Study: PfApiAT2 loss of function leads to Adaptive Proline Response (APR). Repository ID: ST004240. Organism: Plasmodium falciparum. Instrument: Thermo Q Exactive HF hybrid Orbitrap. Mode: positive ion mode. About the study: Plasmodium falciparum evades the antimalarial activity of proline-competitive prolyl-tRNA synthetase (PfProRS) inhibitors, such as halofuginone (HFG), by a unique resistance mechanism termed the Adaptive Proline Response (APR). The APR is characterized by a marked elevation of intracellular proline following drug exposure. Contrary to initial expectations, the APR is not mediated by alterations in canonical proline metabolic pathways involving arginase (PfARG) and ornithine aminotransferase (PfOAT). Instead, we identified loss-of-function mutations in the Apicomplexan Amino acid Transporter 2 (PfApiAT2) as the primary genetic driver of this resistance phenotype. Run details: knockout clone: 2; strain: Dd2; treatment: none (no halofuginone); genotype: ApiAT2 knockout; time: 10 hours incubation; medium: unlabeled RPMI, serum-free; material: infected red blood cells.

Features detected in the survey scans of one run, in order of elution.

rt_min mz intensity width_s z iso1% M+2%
7.00 118.086 4.1e5 17 - - -
7.00 204.226 3.6e5 9 - - -
7.00 129.139 1.1e6 4 - - -
7.01 163.133 1.5e6 6 - - -
7.01 83.060 7.0e5 3 - - -
7.02 104.107 1.1e6 2 - - -
7.02 186.214 3.3e5 3 - - -
7.03 72.081 4.8e5 2 - - -
7.03 150.128 4.0e5 5 1 13 -
7.03 90.091 7.7e5 7 - - -
7.05 186.218 4.9e5 3 - - -
7.06 163.133 1.4e6 13 - - -
7.06 90.519 3.9e5 2 - - -
7.06 398.340 3.2e5 4 - - -
7.07 700.451 1.1e6 4 1 39 -
7.07 184.073 1.1e6 5 1 7 -
7.07 90.408 9.7e5 4 - - -
7.07 90.184 4.5e5 4 - - -
7.07 90.407 4.3e5 3 - - -
7.07 214.081 3.5e5 18 - - -
7.08 101.071 1.2e6 3 - - -
7.08 130.159 2.9e6 1 - - -
7.08 788.670 5.7e5 4 - - -
7.08 608.385 3.2e5 5 1 33 -
7.08 799.667 7.1e5 4 - - -
7.09 165.113 1.6e6 3 - - -
7.09 694.464 7.1e5 3 1 37 8
7.09 101.071 1.1e6 1 - - -
7.09 124.087 7.5e5 2 - - -
7.10 147.076 2.0e6 6 1 6 -
7.10 787.666 1.3e6 5 - - -
7.10 186.218 4.3e5 2 - - -
7.10 186.214 3.4e5 7 - - -
7.10 676.453 2.2e6 5 1 40 -
7.10 698.435 4.3e5 5 1 49 -
7.11 176.066 1.4e6 4 1 7 -
7.11 133.105 1.3e6 2 1 3 4
7.11 783.636 4.4e5 4 - - -
7.12 165.113 2.4e6 2 - - -
7.12 102.128 1.2e6 7 - - -
7.12 192.159 8.0e5 6 - - -
7.12 122.081 5.3e5 21 - - -
7.13 759.635 4.1e5 5 1 53 -
7.13 124.087 8.3e5 5 - - -
7.15 83.060 5.7e5 16 1 7 -
7.15 664.454 9.7e5 6 1 36 9
7.16 757.620 5.5e5 4 1 47 -
7.16 733.617 5.4e5 7 1 42 10
7.16 72.081 4.7e5 12 1 5 10
7.16 102.128 1.4e6 2 - - -
7.16 72.270 2.8e5 2 - - -
7.17 118.065 6.6e5 17 - - -
7.17 186.213 2.9e5 8 - - -
7.18 118.123 4.0e5 22 1 10 -
7.18 133.032 3.0e5 4 - - -
7.19 666.433 1.7e6 4 1 36 -
7.19 150.058 9.9e5 3 1 8 6
7.19 72.270 4.8e5 2 - - -
7.20 672.420 1.6e6 6 1 42 -
7.20 72.270 4.0e5 2 - - -
7.22 731.605 2.5e6 4 1 47 -
7.22 102.128 1.2e6 1 - - -
7.22 231.116 5.4e5 153 - - -
7.22 104.107 7.0e5 8 - - -
7.23 729.589 2.0e6 4 1 44 -
7.24 706.590 8.8e5 6 - - -
7.24 753.586 4.5e5 4 - - -
7.24 102.128 1.2e6 3 - - -
7.24 751.570 4.1e5 4 1 50 -
7.24 78.173 3.1e5 2 - - -
7.24 186.215 2.9e5 5 - - -
7.25 717.589 7.0e5 4 1 49 16
7.25 260.124 3.4e5 4 - - -
7.26 104.107 8.1e5 1 - - -
7.26 176.066 3.9e5 4 - - -
7.26 90.977 2.4e6 1 - - -
7.26 78.173 8.7e5 3 - - -
7.26 78.172 4.0e5 1 - - -
7.27 636.422 9.3e5 5 - - -
7.27 214.079 3.2e5 25 - - -
7.28 343.285 6.1e5 4 2 45 -
7.29 184.073 1.4e6 4 1 7 -
7.29 78.174 1.3e6 3 - - -
7.29 163.133 1.2e6 3 - - -
7.29 702.561 1.2e6 3 - - -
7.29 78.285 5.7e5 3 - - -
7.29 637.426 3.2e5 5 - - -
7.29 80.616 4.5e5 3 - - -
7.30 130.159 1.6e6 3 - - -
7.30 701.558 2.8e6 3 - - -
7.31 80.948 6.8e5 3 - - -
7.31 226.963 3.3e5 1 - - -
7.31 689.557 1.0e6 3 1 45 12
7.31 80.616 5.0e5 2 - - -
7.31 726.057 3.9e5 4 1 25 -
7.32 214.085 4.2e5 2 - - -
7.32 723.539 2.2e6 3 - - -
7.32 104.107 1.7e6 4 1 7 -
7.33 791.527 7.9e5 3 1 49 -
7.33 123.092 6.7e5 3 - - -
7.33 658.404 3.6e5 6 - - -
7.33 711.539 1.7e6 3 1 42 9
7.33 724.543 1.1e6 3 - - -
7.33 779.526 6.3e5 2 1 43 -
7.33 675.541 3.3e5 4 - - -
7.34 269.125 1.7e6 4 - - -
7.34 90.974 6.8e5 4 - - -
7.35 226.966 6.6e5 9 - - -
7.35 669.370 2.8e5 9 - - -
7.35 765.511 6.9e5 5 1 45 -
7.35 247.144 5.7e5 4 - - -
7.35 420.884 4.9e5 3 - - -
7.36 277.098 5.5e5 9 - - -
7.36 364.930 1.0e6 9 - - -
7.36 232.115 7.8e5 5 - - -
7.37 668.869 1.1e6 8 - - -
7.37 771.351 7.9e5 7 - - -
7.37 703.363 4.1e5 3 - - -
7.37 352.897 3.9e5 3 - - -
7.37 185.115 2.3e6 10 1 8 -
7.37 132.003 6.7e5 9 - - -
7.37 218.920 4.2e5 2 - - -
7.37 270.129 2.9e5 5 - - -
7.37 218.152 2.8e5 3 - - -
7.38 736.856 3.1e6 7 - - -
7.38 697.524 2.1e6 3 1 40 -
7.38 70.540 7.6e5 7 - - -
7.38 78.095 6.7e5 7 - - -
7.38 85.649 5.5e5 7 - - -
7.38 93.203 4.9e5 7 - - -
7.38 100.757 3.2e5 7 - - -
7.38 488.872 3.0e5 3 - - -
7.38 227.342 2.9e5 9 - - -
7.38 304.058 3.7e5 9 - - -
7.38 220.167 3.0e5 9 - - -
7.40 737.357 8.1e5 5 2 48 -
7.40 636.880 6.5e5 8 - - -
7.40 92.981 6.3e5 9 - - -
7.41 90.974 9.3e5 2 - - -
7.41 158.958 8.0e5 7 - - -
7.41 158.973 3.4e5 8 - - -
7.41 188.089 7.9e5 7 - - -
7.41 129.139 2.9e5 3 - - -
7.42 102.128 2.5e6 1 - - -
7.42 90.980 7.5e5 5 - - -
7.43 203.223 8.9e5 5 1 14 -
7.44 90.974 6.9e5 3 - - -
7.44 226.933 4.3e5 2 - - -
7.45 158.958 6.3e5 3 - - -
7.45 72.081 2.8e5 4 - - -
7.47 103.131 1.6e6 2 - - -
7.48 72.081 6.2e5 1 - - -
7.48 420.884 5.3e5 2 - - -
7.48 488.872 4.2e5 2 - - -
7.49 104.107 1.0e6 2 1 8 -
7.49 165.113 2.2e6 2 - - -
7.49 142.948 1.8e6 1 - - -
7.49 129.139 3.5e5 4 - - -
7.49 164.930 3.2e6 1 - - -
7.49 146.165 2.8e6 5 1 8 -
7.49 216.922 1.9e6 2 - - -
7.49 80.948 8.3e5 2 - - -
7.49 218.920 6.3e5 2 - - -
7.49 82.945 3.2e5 2 - - -
7.50 118.086 7.1e5 2 - - -
7.50 174.160 5.3e5 2 - - -
7.50 72.081 1.7e6 1 - - -
7.51 103.131 2.3e6 3 - - -
7.51 283.126 5.4e5 3 1 12 -
7.51 305.108 4.1e5 2 1 12 -
7.51 114.128 2.9e5 4 - - -
7.51 261.144 9.0e5 3 1 13 -
7.51 186.213 2.9e5 4 - - -
7.52 80.131 9.2e5 1 - - -
7.52 594.836 3.1e5 3 - - -
7.52 368.892 3.1e5 3 - - -
7.52 504.867 3.0e5 3 - - -
7.52 254.899 2.4e6 3 - - -
7.52 300.904 1.5e6 4 - - -
7.52 436.879 4.6e5 3 - - -
7.52 526.849 4.3e5 3 - - -
7.52 458.861 4.2e5 3 - - -
7.52 310.139 3.7e5 3 - - -
7.52 214.079 2.7e5 4 - - -
7.53 322.886 1.9e6 3 - - -
7.53 390.874 6.9e5 3 - - -
7.53 313.074 3.4e5 3 - - -
7.53 238.966 3.1e5 3 - - -
7.53 298.024 1.6e6 2 1 6 -
7.53 306.075 1.1e6 2 1 8 -
7.53 255.095 5.2e5 3 1 12 -
7.53 222.888 2.9e5 3 - - -
7.54 247.128 3.2e6 4 1 11 -
7.54 269.110 1.4e6 4 - - -
7.54 233.113 1.4e6 3 1 8 5
7.54 291.092 6.8e5 3 1 13 -
7.54 216.985 6.6e5 4 - - -
7.54 660.420 5.5e5 2 1 47 9
7.54 728.407 5.3e5 2 1 38 -
7.54 442.845 4.5e5 3 - - -
